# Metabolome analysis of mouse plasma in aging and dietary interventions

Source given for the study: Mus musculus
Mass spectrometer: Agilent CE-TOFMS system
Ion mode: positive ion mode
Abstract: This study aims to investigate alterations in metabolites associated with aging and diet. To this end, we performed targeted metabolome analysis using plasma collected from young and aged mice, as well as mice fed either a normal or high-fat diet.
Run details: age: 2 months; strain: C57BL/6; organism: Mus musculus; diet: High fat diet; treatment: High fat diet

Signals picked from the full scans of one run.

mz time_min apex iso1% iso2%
68.076 10.61 2.6e3 - -
297.245 10.61 2.3e3 - -
66.832 10.62 3.6e3 - -
67.304 10.62 2.7e3 - -
385.298 10.62 2.2e3 36 -
67.342 10.63 2.5e3 - -
297.239 10.63 2.4e3 - -
64.942 10.64 2.2e3 - -
165.013 10.65 2.5e3 - -
267.235 10.65 2.2e3 - -
68.021 10.69 4.2e3 - -
182.033 10.69 2.9e3 - -
66.757 10.70 4.0e3 - -
93.050 10.70 3.7e3 - -
66.620 10.71 4.6e3 - -
153.031 10.72 6.2e3 - -
67.021 10.73 3.3e3 - -
153.031 10.74 6.2e3 - -
68.020 10.75 4.3e3 - -
83.149 10.75 2.5e3 - -
66.738 10.78 4.1e3 - -
182.038 10.78 2.9e3 - -
66.662 10.79 4.4e3 - -
267.228 10.79 2.7e3 - -
66.281 10.80 7.5e3 - -
64.886 10.80 2.3e3 - -
162.990 10.81 4.8e3 - -
135.027 10.81 3.3e3 - -
64.980 10.81 2.8e3 - -
87.081 10.82 3.4e3 - -
84.962 10.82 3.0e3 - -
182.033 10.83 3.0e3 - -
64.017 10.85 3.2e3 - -
66.296 10.88 7.2e3 - -
153.035 10.89 6.1e3 - -
203.078 10.89 2.2e3 - -
111.991 10.89 2.2e3 - -
66.277 10.90 7.1e3 - -
116.991 10.90 6.2e3 - -
162.995 10.90 4.3e3 - -
